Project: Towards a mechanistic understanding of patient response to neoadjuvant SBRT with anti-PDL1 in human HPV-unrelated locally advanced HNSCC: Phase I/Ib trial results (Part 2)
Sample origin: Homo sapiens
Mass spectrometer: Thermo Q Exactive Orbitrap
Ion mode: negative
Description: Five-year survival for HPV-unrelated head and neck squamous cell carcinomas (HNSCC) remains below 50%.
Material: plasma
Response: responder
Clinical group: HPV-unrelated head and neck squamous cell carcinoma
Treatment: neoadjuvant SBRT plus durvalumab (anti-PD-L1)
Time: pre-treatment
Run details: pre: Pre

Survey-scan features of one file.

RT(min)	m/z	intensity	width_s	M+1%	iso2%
3.59	81.008	3.2e4	4	-	-
3.59	268.095	2.7e4	6	-	-
3.60	100.014	5.9e4	17	-	-
3.60	82.016	1.7e5	42	-	-
3.60	134.022	5.5e4	15	-	-
3.60	185.009	3.9e4	15	-	-
3.60	178.049	3.6e4	16	-	-
3.60	116.011	3.4e4	5	-	-
3.60	278.079	3.2e4	15	-	-
3.60	100.003	3.1e4	14	-	-
3.60	197.069	2.9e4	4	-	-
3.60	840.575	2.6e4	3	-	-
3.60	254.043	2.5e4	3	-	-
3.61	114.008	1.3e5	6	-	-
3.61	216.088	4.8e4	43	-	-
3.61	279.111	4.0e4	10	-	-
3.61	276.100	3.9e4	10	-	-
3.61	157.027	3.9e4	5	-	-
3.61	173.070	3.0e4	16	-	-
3.61	122.054	3.0e4	8	-	-
3.61	174.005	2.4e4	6	-	-
3.63	127.016	4.4e4	4	-	-
3.63	174.049	3.4e4	8	-	-
3.63	191.093	2.7e4	5	-	-
3.64	134.071	1.0e5	52	-	-
3.64	121.059	4.8e4	50	-	-
3.64	254.116	3.0e4	7	-	-
3.64	279.075	2.9e4	3	-	-
3.64	137.009	2.7e4	4	-	-
3.64	214.060	2.7e4	11	-	-
3.64	103.029	2.2e4	2	-	-
3.66	186.030	2.3e4	3	-	-
3.66	118.014	7.7e4	42	-	-
3.66	162.077	6.6e4	38	-	-
3.66	109.022	5.9e4	11	-	-
3.66	125.017	5.0e4	42	-	-
3.66	122.022	3.9e4	12	-	-
3.66	134.018	3.7e4	39	-	-
3.66	157.027	3.6e4	5	-	-
3.66	218.068	3.5e4	42	-	-
3.66	211.049	3.4e4	45	-	-
3.66	176.093	2.9e4	4	-	-
3.66	170.071	2.6e4	6	-	-
3.66	235.048	2.3e4	3	-	-
3.67	167.020	4.5e4	10	-	-
3.67	227.032	3.1e4	7	-	-
3.67	173.029	3.0e4	2	-	-
3.67	164.057	3.0e4	7	-	-
3.67	214.048	2.6e4	7	-	-
3.67	240.052	2.0e4	4	-	-
3.68	174.053	3.8e4	42	-	-
3.68	198.061	3.6e4	37	-	-
3.68	127.016	3.0e4	4	-	-
3.68	94.028	3.0e4	5	-	-
3.68	365.218	2.2e4	4	-	-
3.69	194.034	6.2e4	16	-	-
3.69	169.034	4.4e4	42	-	-
3.69	193.039	4.3e4	36	-	-
3.69	147.043	4.0e4	25	-	-
3.69	183.018	3.6e4	2	-	-
3.69	193.051	3.5e4	35	-	-
3.69	235.061	2.8e4	4	-	-
3.69	186.053	2.7e4	9	-	-
3.69	277.059	2.6e4	2	-	-
3.70	209.046	3.0e4	8	-	-
3.70	186.005	2.8e4	3	-	-
3.70	228.064	2.6e4	3	-	-
3.70	256.059	2.6e4	3	-	-
3.71	231.042	2.9e4	8	-	-
3.71	534.409	2.3e4	7	-	-
3.71	379.252	1.6e5	3	-	-
3.71	329.270	1.4e5	3	-	-
3.71	613.559	7.0e4	3	51	-
3.71	224.057	6.8e4	16	-	-
3.71	319.241	6.5e4	2	-	-
3.71	249.064	5.0e4	6	-	-
3.71	195.054	4.9e4	7	-	-
3.71	197.065	4.1e4	42	-	-
3.71	187.081	4.1e4	34	-	-
3.71	445.371	4.1e4	3	-	-
3.71	277.095	4.0e4	35	-	-
3.71	291.111	3.5e4	6	-	-
3.71	199.080	3.2e4	15	-	-
3.71	131.024	3.1e4	3	-	-
3.71	199.044	2.8e4	6	-	-
3.71	247.048	2.7e4	6	-	-
3.71	255.100	2.6e4	7	-	-
3.72	567.535	1.6e5	2	48	-
3.76	554.302	1.8e5	2	34	30
3.76	519.390	1.5e5	2	32	-
3.76	826.561	1.5e5	3	55	-
3.76	116.034	6.2e4	2	-	-
3.76	636.261	5.6e4	4	-	-
3.76	504.309	4.4e4	3	-	-
3.76	305.197	3.9e4	4	-	-
3.76	365.218	3.8e4	4	-	-
3.76	748.528	2.8e4	2	-	-
3.76	792.531	2.6e4	2	-	-
3.76	722.513	2.3e4	2	-	-
3.76	130.956	2.2e4	2	-	-
3.76	207.105	1.8e4	2	-	-
3.77	747.566	1.6e5	3	48	-
3.77	88.002	1.5e5	4	-	-
3.77	102.955	1.5e5	2	-	-
3.77	830.592	1.5e5	3	41	19
3.77	842.590	1.3e5	3	53	-
3.77	868.607	1.3e5	3	49	-
3.77	134.046	9.8e4	2	-	-
3.77	285.083	9.4e4	17	-	-
3.77	552.331	8.6e4	3	23	-
3.77	885.550	8.1e4	2	51	-
3.77	351.203	8.1e4	2	-	-
3.77	828.575	7.9e4	3	55	-
3.77	476.278	7.6e4	2	-	-
3.77	128.958	7.4e4	1	-	-
3.77	646.334	7.4e4	2	-	-
3.77	866.592	7.2e4	3	53	-
3.77	854.592	6.8e4	3	50	-
3.77	759.566	6.3e4	3	43	-
3.77	632.318	5.8e4	2	-	-
3.77	602.346	5.8e4	3	-	-
3.77	452.278	5.7e4	2	-	-
3.77	660.350	5.6e4	2	-	-
3.77	538.315	5.1e4	3	-	-
3.77	864.576	4.8e4	2	48	-
3.77	478.294	4.7e4	2	-	-
3.77	540.366	4.4e4	3	-	-
3.77	857.676	4.3e4	2	54	-
3.77	500.278	4.2e4	2	-	-
3.77	789.613	4.0e4	2	-	-
3.77	733.551	3.8e4	2	-	-
3.77	588.330	3.8e4	2	-	-
3.77	852.574	3.8e4	2	-	-
3.77	745.551	3.7e4	2	-	-
3.77	145.061	3.5e4	5	-	-
3.77	480.310	3.3e4	2	-	-
3.77	215.032	3.3e4	1	-	-
3.77	861.551	3.3e4	2	-	-
3.77	856.604	3.2e4	2	-	-
3.77	92.926	2.8e4	2	-	-
3.77	766.539	2.5e4	2	-	-
3.77	750.544	2.3e4	2	-	-
3.77	526.351	2.3e4	2	-	-
3.77	775.597	2.2e4	2	-	-
3.77	221.081	2.1e4	5	-	-
3.77	892.607	2.0e4	2	-	-
3.78	142.974	1.6e5	2	-	-
3.78	123.901	1.4e5	2	-	-
3.78	234.975	1.3e5	2	-	-
3.78	215.104	1.2e5	2	-	-
3.78	160.910	1.0e5	2	-	-
3.78	115.002	1.0e5	2	-	-
3.78	192.911	9.9e4	2	-	-
3.78	133.039	9.6e4	3	-	-
3.78	208.934	9.2e4	1	-	-
3.78	235.973	9.0e4	2	-	-
3.78	156.943	8.9e4	1	-	-
3.78	137.034	8.7e4	3	-	-
3.78	211.921	8.6e4	4	-	-
3.78	281.248	8.3e4	6	-	-
3.78	871.691	7.9e4	2	50	-
3.78	288.778	7.8e4	2	-	-
3.78	99.924	6.9e4	3	-	-
3.78	84.008	6.0e4	2	-	-
3.78	125.899	5.6e4	2	-	-
3.78	187.009	5.1e4	2	-	-
3.78	135.970	5.1e4	1	-	-
3.78	275.055	4.8e4	3	-	-
3.78	140.045	4.2e4	3	-	-
3.78	869.675	4.1e4	2	54	-
3.78	137.023	4.0e4	3	-	-
3.78	166.061	3.9e4	6	-	-
3.78	843.659	3.4e4	2	-	-
3.78	279.233	3.3e4	5	-	-
3.78	215.092	3.2e4	3	-	-
3.78	179.056	3.1e4	4	-	-
3.78	231.123	2.5e4	7	-	-
3.78	566.383	2.4e4	2	-	-
3.78	225.185	2.3e4	1	-	-
3.78	217.108	2.3e4	7	-	-
3.78	151.039	1.9e4	8	-	-
3.78	257.139	1.8e4	5	-	-
3.78	217.002	1.6e5	2	-	-
3.78	100.003	1.5e5	2	-	-
3.78	274.879	1.4e5	1	-	-
3.78	160.934	1.2e5	1	-	-
3.78	197.901	1.2e5	1	-	-
3.78	165.018	1.1e5	3	-	-
3.78	201.025	9.6e4	2	-	-
3.78	149.082	9.3e4	2	-	-
3.78	202.987	8.8e4	2	-	-
3.78	132.899	8.2e4	2	-	-
3.78	210.930	8.1e4	1	-	-
3.78	253.809	7.4e4	4	-	-
3.78	131.070	7.2e4	4	-	-
3.78	295.807	6.8e4	3	-	-
3.78	240.100	6.6e4	3	-	-
3.78	137.082	6.0e4	3	-	-
3.78	215.128	6.0e4	3	-	-
3.78	201.112	5.9e4	3	-	-
3.78	554.346	5.9e4	3	30	-
3.78	202.109	5.1e4	3	-	-
3.78	342.000	3.5e4	3	-	-
3.78	232.924	3.0e4	3	-	-
3.78	508.340	2.9e4	3	-	-
3.78	253.217	2.9e4	8	-	-
3.78	299.803	2.6e4	2	-	-
3.78	169.086	2.1e4	7	-	-
3.79	242.176	1.8e5	2	-	-
3.79	162.077	1.6e5	3	-	-
3.79	243.160	1.2e5	2	-	-
3.79	241.144	1.2e5	2	-	-
3.79	171.102	1.1e5	4	-	-
3.79	201.089	1.1e5	2	-	-
3.79	174.953	8.9e4	3	-	-
3.79	227.105	8.6e4	2	-	-
3.79	240.160	7.5e4	2	-	-
3.79	229.144	6.0e4	2	-	-
3.79	315.181	3.7e4	2	-	-
3.79	343.213	3.6e4	2	-	-
3.79	259.155	3.3e4	5	-	-
3.79	640.292	2.3e4	6	-	-
3.79	138.969	2.1e4	2	-	-
3.79	229.108	2.1e4	4	-	-
3.79	175.062	1.8e5	3	-	-
3.79	177.077	1.7e5	3	-	-
3.79	198.078	1.7e5	2	-	-
3.79	131.035	1.7e5	2	-	-
3.79	81.044	1.5e5	2	-	-
3.79	225.089	1.5e5	2	-	-
3.79	174.078	1.4e5	3	-	-
3.79	162.066	1.3e5	3	-	-
3.79	96.055	1.3e5	3	-	-
3.79	189.077	1.3e5	3	-	-
3.79	185.082	1.2e5	2	-	-
3.79	73.028	1.1e5	18	-	-
3.79	119.060	1.1e5	7	-	-
3.79	165.077	1.1e5	3	-	-
3.79	237.089	1.1e5	2	-	-
3.79	188.093	1.0e5	3	-	-
3.79	79.029	1.0e5	20	-	-
3.79	239.105	1.0e5	2	-	-
3.79	212.094	9.8e4	2	-	-
3.79	135.055	9.6e4	2	-	-
3.79	160.062	9.4e4	3	-	-
3.79	158.071	9.3e4	2	-	-
3.79	183.067	9.2e4	2	-	-
3.79	80.024	8.7e4	3	-	-
3.79	149.046	8.6e4	3	-	-
3.79	202.073	8.4e4	3	-	-
3.79	184.062	8.4e4	3	-	-
3.79	94.040	8.1e4	3	-	-
3.79	156.055	7.9e4	3	-	-
3.79	252.100	7.8e4	2	-	-
3.79	210.078	7.5e4	2	-	-
3.79	216.088	7.2e4	3	-	-
3.79	266.116	7.1e4	2	-	-
3.79	214.109	7.0e4	3	-	-
3.79	190.073	6.8e4	3	-	-
3.79	204.088	6.8e4	3	-	-
3.79	243.100	6.6e4	2	-	-
3.79	142.040	6.4e4	3	-	-
3.79	203.092	6.4e4	3	-	-
3.79	187.061	6.4e4	3	-	-
3.79	67.029	6.1e4	3	-	-
3.79	158.046	6.0e4	2	-	-
3.79	175.098	6.0e4	2	-	-
3.79	178.061	5.9e4	3	-	-
3.79	160.050	5.8e4	3	-	-
3.79	201.077	5.8e4	3	-	-
3.79	146.035	5.6e4	3	-	-
3.79	122.071	5.4e4	3	-	-
3.79	187.073	5.4e4	3	-	-
3.79	146.046	5.4e4	3	-	-
3.79	191.093	5.4e4	3	-	-
3.79	180.940	5.3e4	2	-	-
3.79	164.082	5.3e4	3	-	-
3.79	111.055	5.2e4	3	-	-
3.79	145.086	5.2e4	4	-	-
3.79	164.045	5.1e4	3	-	-
3.79	254.116	5.1e4	2	-	-
3.79	174.066	5.1e4	3	-	-
3.79	185.117	4.9e4	4	-	-
3.79	93.044	4.9e4	3	-	-
3.79	205.072	4.8e4	3	-	-
3.79	228.089	4.5e4	2	-	-
3.79	224.094	4.4e4	2	-	-
3.79	180.077	4.2e4	2	-	-
3.79	152.082	4.2e4	2	-	-
3.79	219.088	4.1e4	3	-	-
3.79	192.077	3.8e4	4	-	-
3.79	88.039	3.8e4	4	-	-
3.79	176.082	3.8e4	3	-	-
3.79	199.097	3.8e4	3	-	-
3.79	137.071	3.7e4	2	-	-
3.79	110.071	3.6e4	3	-	-
3.79	142.980	3.3e4	2	-	-
3.79	189.112	3.1e4	5	-	-
3.79	257.176	3.1e4	4	-	-
3.79	351.997	3.0e4	5	-	-
3.79	271.192	2.6e4	3	-	-
3.79	245.139	2.5e4	6	-	-
3.80	283.191	1.3e5	2	-	-
3.80	173.117	1.3e5	3	-	-
3.80	221.121	1.1e5	19	-	-
3.80	282.207	1.1e5	2	-	-
3.80	154.946	1.1e5	7	-	-
3.80	540.331	9.1e4	3	33	-
3.80	174.040	8.1e4	3	-	-
3.80	156.996	5.9e4	4	-	-
3.80	526.315	5.4e4	3	-	-
3.80	558.333	4.7e4	5	-	-
3.80	285.207	4.7e4	2	-	-
3.80	227.201	4.2e4	14	-	-
3.80	215.165	3.9e4	5	-	-
3.80	293.176	3.8e4	2	-	-
3.80	203.128	3.6e4	4	-	-
3.80	199.169	3.2e4	13	-	-
3.80	145.031	2.9e4	6	-	-
3.80	199.133	2.9e4	2	-	-
3.80	213.149	2.9e4	2	-	-
3.80	273.171	2.9e4	3	-	-
3.80	99.007	2.6e4	26	-	-
3.80	241.217	2.3e4	8	-	-
3.80	301.202	1.8e4	6	-	-
3.81	176.948	1.8e5	5	-	-
3.81	347.003	1.6e5	15	-	-
3.81	187.133	1.4e5	4	-	-
3.81	158.892	9.6e4	2	-	-
3.81	201.149	6.9e4	4	-	-
3.81	964.479	5.0e4	2	-	-
3.81	172.997	4.7e4	4	-	-
3.81	156.000	2.7e4	11	-	-
3.81	112.936	2.6e4	3	-	-
3.81	270.812	2.1e4	5	-	-
3.81	124.965	1.8e4	2	-	-
3.81	401.290	1.7e4	3	-	-
3.81	98.954	3.5e4	4	-	-
3.81	227.165	2.6e4	2	-	-
3.81	93.000	1.9e4	10	-	-
3.82	285.989	1.6e5	5	-	-
3.82	76.968	1.4e5	20	-	-
3.82	299.099	1.2e5	11	-	-
3.82	236.916	1.1e5	5	-	-
3.82	348.997	6.4e4	9	-	-
3.82	196.885	5.3e4	5	-	-
3.82	231.160	4.2e4	6	-	-
3.82	241.074	3.5e4	10	-	-
3.82	240.076	3.4e4	13	-	-
3.82	217.144	3.3e4	5	-	-
3.82	237.915	2.5e4	3	-	-
3.82	177.948	2.3e4	4	-	-
3.82	206.905	2.1e4	10	-	-
3.82	269.212	2.1e4	7	-	-
3.82	350.210	2.0e4	2	-	-
3.82	118.941	1.9e4	5	-	-
3.82	306.960	1.9e4	10	-	-
3.82	97.974	1.8e4	2	-	-
3.82	259.191	1.8e4	5	-	-
3.82	433.235	1.8e4	4	-	-
3.82	241.180	1.6e4	3	-	-
3.82	163.889	1.6e4	2	-	-
3.83	580.326	1.1e5	5	27	-
3.83	238.911	9.3e4	6	-	-
3.83	376.226	6.2e4	5	-	-
3.83	204.903	4.2e4	19	-	-
3.83	164.888	3.6e4	4	-	-
3.83	299.044	3.0e4	9	-	-
3.83	243.196	2.6e4	5	-	-
3.83	437.267	2.4e4	5	-	-
3.83	818.554	2.4e4	5	-	-
3.83	203.904	2.0e4	9	-	-
3.83	307.958	1.8e4	9	-	-
3.83	215.009	9.7e4	5	-	-
3.83	352.856	2.6e4	6	-	-
3.83	245.175	2.3e4	4	-	-
3.83	104.006	1.6e4	7	-	-
3.84	202.902	3.1e4	16	-	-
3.84	590.347	2.7e4	4	-	-
3.84	316.890	2.4e4	3	-	-
3.84	356.847	1.8e4	4	-	-
3.85	178.944	1.2e5	6	-	-
3.85	277.874	6.4e4	4	-	-
3.85	242.872	4.9e4	14	-	-
3.85	271.228	3.9e4	6	-	-
3.85	593.478	3.1e4	5	-	-
3.85	354.852	2.4e4	8	-	-
3.85	99.970	2.0e4	4	-	-
3.85	221.066	1.9e4	7	-	-
3.85	299.958	1.8e4	10	-	-
3.85	155.070	1.6e4	9	-	-
3.85	542.310	1.5e4	3	-	-
3.85	239.911	1.5e4	3	-	-
3.85	273.207	1.4e4	5	-	-
3.85	84.020	1.4e4	5	-	-
3.85	179.944	1.2e4	2	-	-
3.85	199.896	8.5e4	3	-	-
3.85	329.030	8.2e4	13	-	-
3.85	95.979	7.9e4	26	-	-
3.85	234.872	7.9e4	19	-	-
